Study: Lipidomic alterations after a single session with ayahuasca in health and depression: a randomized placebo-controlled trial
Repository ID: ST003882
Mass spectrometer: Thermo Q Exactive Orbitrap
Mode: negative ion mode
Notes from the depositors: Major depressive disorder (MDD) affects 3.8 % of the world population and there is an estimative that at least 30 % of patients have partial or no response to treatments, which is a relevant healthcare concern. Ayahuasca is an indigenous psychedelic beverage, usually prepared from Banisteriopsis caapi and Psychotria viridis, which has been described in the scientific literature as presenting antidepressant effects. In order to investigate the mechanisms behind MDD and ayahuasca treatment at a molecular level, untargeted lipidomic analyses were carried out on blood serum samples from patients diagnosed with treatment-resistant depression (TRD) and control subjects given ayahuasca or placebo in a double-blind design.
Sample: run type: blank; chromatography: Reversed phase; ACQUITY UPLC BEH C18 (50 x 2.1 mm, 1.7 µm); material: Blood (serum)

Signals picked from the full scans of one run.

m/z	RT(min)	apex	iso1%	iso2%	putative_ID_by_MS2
675.6659	10.88	1.3e6	48	15
382.0126	10.88	7.4e5	-	-
679.5517	10.88	5.0e5	-	-
448.9970	10.88	4.7e5	-	-
493.4989	10.90	1.1e6	35	-
379.2524	10.90	8.4e5	-	-
356.9748	10.90	7.2e5	-	-
137.0275	10.91	1.1e6	-	-
456.9954	10.92	2.1e6	-	-
609.3861	10.96	9.6e5	51	-
141.0112	10.96	5.3e5	-	-
655.5519	10.98	4.9e5	-	-
949.8551	10.99	9.4e5	67	-
507.5142	10.99	8.4e5	-	-
654.5794	10.99	8.1e5	44	-
423.4209	10.99	7.9e5	41	-
437.4363	10.99	5.6e5	-	-
275.0262	10.99	4.3e5	-	-
651.6047	11.00	1.5e6	52	-	C40H79N2O4-
627.5595	11.00	6.6e5	60	-
508.5180	11.00	5.3e5	-	-
747.7231	11.00	4.5e5	-	-
907.5623	11.06	1.4e6	-	-
717.7132	11.06	1.2e6	50	-
351.2209	11.06	5.3e5	-	-
535.5459	11.08	9.7e5	-	-
362.9818	11.08	4.2e5	-	-
137.0274	11.10	1.0e6	-	-
1039.5289	11.11	8.3e5	-	-
389.2733	11.12	1.7e6	20	-
839.5741	11.12	4.5e5	-	-
773.5977	11.13	8.0e5	51	-
1041.5284	11.14	7.4e5	-	-
749.5528	11.14	7.0e5	56	-
776.5749	11.14	5.9e5	-	-
829.5463	11.16	5.6e6	61	58
856.5615	11.16	3.6e6	71	35
549.5614	11.16	8.8e5	-	-
759.7603	11.16	8.4e5	64	-
856.5954	11.16	7.9e5	-	-
913.5561	11.16	6.1e5	79	-
137.0274	11.17	1.2e6	-	-
701.5940	11.17	6.0e5	63	-
853.5904	11.18	1.2e7	61	-
1040.5305	11.18	6.0e5	-	-
1042.5290	11.18	4.4e5	-	-
302.9990	11.18	4.3e5	-	-
1003.6064	11.18	4.2e5	-	-
935.5938	11.19	1.3e6	53	-
216.9922	11.19	5.3e5	-	-
859.5676	11.19	5.1e5	-	-
198.0522	11.20	1.0e6	-	-
115.0765	11.21	1.5e6	-	-
177.0920	11.21	9.9e5	-	-	C11H13O2-
855.5924	11.23	3.5e6	-	-
832.5459	11.23	1.8e6	35	-
793.5676	11.23	1.6e6	68	36
778.5873	11.24	1.9e7	65	27
925.6302	11.24	5.9e6	-	-
928.5994	11.24	2.1e6	77	-
715.5848	11.24	1.7e6	-	-
762.5990	11.24	1.4e6	47	-
985.5973	11.24	1.2e6	70	-
577.5929	11.24	1.1e6	41	-
908.5650	11.24	9.8e5	-	-
867.6065	11.24	6.9e5	-	-
979.5600	11.24	6.8e5	69	81
896.6396	11.24	6.7e5	55	-
806.6184	11.24	6.1e5	-	-
858.6177	11.24	5.6e5	-	-
802.8106	11.24	5.1e5	-	-
1006.5821	11.24	4.4e5	-	-
801.8070	11.25	5.5e5	-	-
717.5890	11.25	5.1e5	-	-
141.0225	11.25	5.0e5	-	-
881.6214	11.25	4.2e5	85	-
591.6082	11.26	8.9e5	37	-
197.0487	11.28	1.8e7	-	-
895.6377	11.30	8.9e5	-	-
775.6129	11.31	7.0e7	63	25
751.5687	11.31	1.1e7	56	49
926.6322	11.31	4.1e6	57	-
781.5911	11.31	1.7e6	-	-
865.6060	11.31	1.1e6	68	-
930.6051	11.31	8.2e5	49	-
979.6029	11.31	7.0e5	-	-
545.0153	11.31	7.0e5	-	-
987.5987	11.31	6.5e5	-	-
961.5524	11.31	6.4e5	71	72
801.5517	11.31	5.0e5	-	-
800.5560	11.31	4.3e5	-	-
479.4835	11.31	4.2e5	-	-
901.5856	11.32	2.2e6	79	69
619.6398	11.32	7.7e5	58	-
198.0481	11.33	8.6e5	-	-
841.5901	11.33	6.9e5	-	-
849.6313	11.33	5.9e5	-	-
829.5847	11.34	2.5e6	48	26
761.5976	11.34	2.0e6	-	-
803.6443	11.34	1.9e6	66	27
137.0274	11.34	9.1e5	-	-
716.5876	11.34	8.9e5	-	-
857.6149	11.34	8.9e5	-	-
366.2706	11.34	5.9e5	-	-
980.6040	11.34	5.0e5	-	-
799.5536	11.36	5.8e5	-	-
843.8535	11.36	5.0e5	52	-
633.6550	11.37	7.6e5	-	-
217.0138	11.38	4.8e5	-	-
141.0223	11.39	4.2e5	-	-
699.6147	11.40	6.4e5	-	-
661.6866	11.43	7.3e5	45	-
199.0455	11.45	7.3e5	-	-
675.7022	11.45	7.0e5	52	-
137.0274	11.46	9.4e5	-	-
885.9006	11.46	4.3e5	-	-
703.7337	11.50	4.7e5	50	-
137.0275	11.52	1.0e6	-	-
717.7494	11.52	5.7e5	-	-
421.2993	11.53	1.2e6	-	-
549.5613	11.53	4.9e5	-	-
745.7802	11.57	5.0e5	59	-
393.2678	11.58	9.6e5	-	-
143.1077	11.59	2.8e6	-	-	C8H15O2-
470.2793	11.65	4.3e5	-	-
217.0139	11.67	4.7e5	-	-
778.5868	11.68	1.4e6	-	-
520.2813	11.68	8.2e5	-	-
591.3184	11.68	5.2e5	-	-
403.2337	11.68	4.9e5	-	-
670.5735	11.68	4.8e5	-	-
661.5483	11.68	4.6e5	-	-
280.9788	11.68	4.5e5	-	-
327.1449	11.69	4.4e5	-	-
459.2601	11.76	5.4e5	-	-
343.1761	11.77	5.7e5	-	-
429.2128	11.77	4.4e5	-	-
345.2282	11.78	5.3e5	-	-
341.2331	11.78	4.9e5	-	-
287.1500	11.78	4.5e5	-	-
337.2360	11.81	1.6e6	-	-
199.0976	11.81	9.1e5	-	-
375.2026	11.81	6.6e5	-	-
433.2082	11.81	5.5e5	-	-
227.1290	11.81	5.2e5	-	-
313.1295	11.81	4.9e5	-	-
199.1339	11.81	4.6e5	-	-
357.1919	11.82	8.4e5	-	-
243.1601	11.82	6.5e5	-	-
215.1652	11.82	5.3e5	-	-
226.1449	11.82	5.0e5	-	-
419.2281	11.82	4.8e5	-	-
438.9673	11.82	4.7e5	-	-
459.3271	11.82	4.3e5	-	-
643.5546	11.82	4.3e5	-	-
387.2025	11.83	7.0e5	-	-
445.2440	11.83	6.2e5	-	-
289.1657	11.83	5.2e5	-	-
325.2383	11.83	5.1e5	-	-
684.5976	11.83	4.9e5	-	-
323.2207	11.83	4.4e5	-	-
379.1975	11.83	4.2e5	-	-
315.1450	11.84	9.2e5	-	-
283.1915	11.84	7.7e5	-	-
401.2181	11.84	7.5e5	-	-
144.0454	11.84	6.6e5	-	-
403.1970	11.84	6.2e5	-	-
305.1606	11.84	5.6e5	-	-
417.3222	11.84	4.7e5	-	-
215.0925	11.86	1.2e6	-	-
201.0768	11.86	6.6e5	-	-
421.2028	11.86	6.6e5	-	-
227.0925	11.86	5.3e5	-	-
285.1345	11.86	4.9e5	-	-
171.1390	11.87	3.2e6	-	-
271.1188	11.87	7.7e5	-	-
333.1555	11.87	6.4e5	-	-
185.1183	11.87	6.2e5	-	-
309.2050	11.87	4.2e5	-	-
256.2364	11.88	2.9e6	-	-
255.1967	11.89	1.9e6	-	-
361.2234	11.89	4.8e5	-	-
285.2072	11.92	7.3e5	-	-
345.1917	11.92	5.2e5	-	-
211.1339	11.92	5.0e5	-	-
281.2486	11.94	1.3e6	-	-
417.2123	11.94	1.2e6	-	-
465.4310	11.95	6.0e5	-	-
242.1762	11.95	6.0e5	-	-
253.2173	11.95	5.5e5	-	-
113.0609	11.95	4.9e5	-	-
155.0713	11.96	8.3e5	-	-
415.2338	11.96	7.3e5	-	-
411.3480	11.96	4.9e5	-	-
313.2385	11.96	4.5e5	-	-
257.1395	11.98	8.9e5	-	-
275.1502	11.98	6.3e5	-	-
339.3266	11.98	6.0e5	-	-
381.2623	11.98	5.8e5	-	-
325.3112	11.98	5.6e5	-	-
457.2448	11.98	4.8e5	-	-
143.0713	11.99	8.8e5	-	-
137.0275	11.99	8.4e5	-	-
473.2794	11.99	4.6e5	-	-
199.1703	12.00	2.6e6	-	-	C12H23O2-
359.1712	12.01	7.8e5	-	-
311.2955	12.01	6.9e5	-	-
331.1762	12.01	6.9e5	-	-
317.1967	12.01	5.6e5	-	-
347.1712	12.01	5.3e5	-	-
158.1266	12.01	4.9e5	-	-
183.1026	12.01	4.4e5	-	-
283.2642	12.02	2.3e7	20	-
227.2016	12.02	3.7e6	18	-	C14H27O2-
269.2123	12.02	1.1e6	-	-	C16H29O3-
359.2075	12.02	5.9e5	-	-
241.2173	12.04	3.0e6	20	-
329.1606	12.04	8.9e5	-	-
241.1809	12.04	4.3e5	-	-
185.1546	12.05	1.1e6	-	-
381.3374	12.05	1.0e6	-	-
217.1080	12.05	8.0e5	-	-
255.1239	12.05	6.3e5	-	-
363.2027	12.05	5.0e5	-	-
373.1868	12.06	9.8e5	-	-
227.1653	12.06	6.2e5	-	-
309.1737	12.06	5.3e5	-	-
383.2803	12.06	4.9e5	-	-
213.1860	12.07	1.5e6	-	-
297.2799	12.07	7.1e5	-	-
239.1288	12.07	5.3e5	-	-
315.1809	12.07	5.0e5	-	-
294.1792	12.07	4.7e5	-	-
241.1082	12.08	1.1e6	-	-
317.1604	12.08	1.0e6	-	-
423.3843	12.08	8.8e5	-	-
475.2548	12.08	4.8e5	-	-
341.2696	12.08	4.7e5	-	-
255.2330	12.10	1.9e7	-	-
667.5997	12.11	6.6e5	-	-
301.2020	12.11	4.6e5	-	-
417.2495	12.11	4.5e5	-	-
299.2591	12.12	3.6e6	-	-
297.2435	12.12	2.5e6	-	-
339.2902	12.12	1.2e6	-	-
243.1237	12.12	1.1e6	-	-
369.3009	12.12	7.7e5	-	-
327.2539	12.12	7.6e5	-	-
187.0976	12.12	5.7e5	-	-
507.4779	12.12	4.5e5	-	-
683.5945	12.13	1.0e6	-	-
229.1443	12.13	4.9e5	-	-
283.1551	12.13	4.9e5	-	-
155.1077	12.13	4.4e5	-	-
415.1973	12.13	4.3e5	-	-
171.1027	12.16	1.9e6	-	-	C9H15O3-
313.1649	12.16	1.1e6	-	-
241.1445	12.16	7.6e5	-	-
257.1031	12.16	6.5e5	-	-
333.1919	12.16	4.3e5	-	-
299.1496	12.17	8.1e5	-	-
361.1870	12.17	6.1e5	-	-
431.2286	12.18	7.5e5	-	-
371.1712	12.18	6.8e5	-	-
197.9631	12.18	4.2e5	-	-
331.1399	12.19	7.7e5	-	-
287.1138	12.19	5.1e5	-	-
269.2487	12.20	2.0e6	-	-
201.1132	12.20	9.6e5	-	-	C10H17O4-
137.0275	12.20	7.1e5	-	-
299.1863	12.20	5.9e5	-	-
371.2075	12.20	5.5e5	-	-
213.1497	12.22	2.1e6	-	-
365.2670	12.22	1.9e6	-	-
375.1662	12.22	6.1e5	-	-
289.1293	12.22	5.8e5	-	-
503.2861	12.22	4.5e5	-	-
389.2181	12.23	4.8e5	-	-
389.1820	12.24	6.2e5	-	-
209.9689	12.24	6.0e5	-	-
173.1182	12.24	4.7e5	-	-
215.1289	12.26	4.9e5	-	-
303.1813	12.27	5.3e5	-	-
285.2708	12.27	4.9e5	-	-
259.1551	12.29	7.3e5	-	-
345.1555	12.29	7.2e5	-	-
298.2468	12.29	5.5e5	-	-
312.1721	12.30	2.9e6	-	-
293.1759	12.30	2.0e6	-	-
273.1345	12.30	1.0e6	-	-
185.0819	12.30	9.5e5	-	-
300.2625	12.30	7.7e5	-	-
271.2280	12.30	7.0e5	-	-
301.1293	12.31	5.0e5	-	-
461.2395	12.36	5.5e5	-	-
659.5502	12.37	1.5e6	41	-
405.2129	12.37	4.2e5	-	-
325.1842	12.38	1.7e7	-	-	C18H29O3S-
297.1529	12.38	6.9e6	-	-
265.1480	12.38	2.7e6	16	-
686.5691	12.38	1.6e6	41	-
670.5736	12.38	4.5e5	-	-
341.1960	12.40	7.0e5	-	-
301.1656	12.40	5.9e5	-	-
413.2206	12.40	5.8e5	-	-
303.1449	12.40	5.0e5	-	-
394.1732	12.40	4.4e5	-	-
207.0121	12.42	2.1e6	-	-
393.1710	12.46	1.4e6	-	-
340.2030	12.51	1.7e6	-	-
129.0557	12.52	1.4e6	-	-	C6H9O3-
126.9872	12.52	6.6e5	-	-
185.0277	12.53	2.1e6	-	-	C8H9O3S-
311.1686	12.58	1.7e7	-	-	C17H27O3S-
339.1997	12.58	9.5e6	-	-
326.1876	12.58	3.4e6	-	-
407.1866	12.58	1.3e6	-	-
775.6126	12.58	1.2e6	-	-
225.1135	12.58	5.8e5	-	-
213.0155	12.58	5.0e5	-	-
341.1370	12.58	4.7e5	-	-
327.1802	12.59	1.0e6	19	-
259.1187	12.59	7.3e5	-	-
405.2677	12.59	7.0e5	-	-
186.1136	12.59	6.4e5	-	-
124.9914	12.61	1.3e7	-	-
112.9856	12.61	6.3e6	-	-	C2F3O2-
139.0070	12.61	1.6e6	-	-	C3H7O4S-
298.1565	12.62	1.2e6	-	-
379.1546	12.64	6.3e5	-	-
309.1110	12.66	4.3e5	-	-
279.0392	12.67	1.1e6	-	-
643.5541	12.73	5.1e5	-	-
295.0953	12.82	4.2e5	-	-
497.1673	12.87	6.4e5	-	-
137.0273	12.87	4.8e5	-	-
129.0193	12.88	8.1e5	-	-
409.1633	12.88	5.9e5	-	-
248.0799	12.88	5.6e5	-	-
279.1003	12.88	4.6e5	-	-
351.1215	12.88	4.3e5	-	-
204.0000	12.89	8.5e5	-	-
206.9745	12.90	4.6e5	-	-
307.0954	12.90	4.2e5	-	-
396.1461	12.90	4.2e5	-	-
239.0960	12.91	1.5e6	-	-
365.1372	12.93	5.6e5	-	-
260.9462	12.93	5.6e5	-	-
230.9146	12.93	5.5e5	-	-
211.9531	12.93	4.2e5	-	-
198.9076	12.95	7.0e5	-	-
178.9782	12.95	5.7e5	-	-
483.3098	12.98	1.2e6	38	49
176.9809	12.98	1.2e6	-	-
195.9331	12.98	1.2e6	-	-
353.1372	12.98	6.0e5	-	-
383.1434	12.98	4.7e5	-	-
209.9490	13.00	2.6e7	11	12
182.9300	13.00	2.5e6	16	49
222.9519	13.00	5.4e5	-	-
225.9266	13.03	1.4e6	-	-
510.3284	13.03	7.2e5	-	-
273.0982	13.03	6.9e5	-	-
168.9141	13.04	9.8e5	-	-
197.9301	13.04	4.5e5	-	-
173.0041	13.06	6.5e5	-	-
171.8886	13.06	6.1e5	-	-
451.2106	13.06	4.4e5	-	-
173.8856	13.06	4.3e5	-	-
170.9112	13.08	6.4e5	-	-
188.0352	13.08	6.4e5	-	-
540.3213	13.10	1.2e6	-	-
618.2986	13.10	6.1e5	-	-
591.2796	13.10	5.1e5	-	-
441.2629	13.12	1.2e7	28	40
468.2816	13.12	7.7e6	30	8
513.3020	13.12	1.6e6	32	38
305.1757	13.12	4.7e5	-	-
202.9968	13.13	1.3e6	-	-
204.9937	13.13	5.4e5	-	-
121.9441	13.14	1.1e6	-	-
245.1030	13.14	1.1e6	-	-
353.0136	13.15	1.3e6	-	-
130.9922	13.15	5.8e5	-	-
216.9915	13.16	5.0e5	-	-
541.3226	13.16	4.7e5	-	-
280.9791	13.17	8.4e5	-	-
355.0105	13.17	6.8e5	-	-
141.0224	13.17	4.3e5	-	-
519.2790	13.19	1.5e6	-	-
198.9755	13.19	6.9e5	-	-
213.0768	13.19	4.2e5	-	-
670.5739	13.19	4.2e5	-	-
159.0662	13.20	1.5e6	-	-
362.9817	13.20	9.5e5	-	-
227.0528	13.20	6.2e5	-	-
444.9847	13.20	5.2e5	-	-
380.0324	13.20	4.7e5	-	-
269.0883	13.21	1.6e6	-	-
143.0210	13.21	8.7e5	-	-
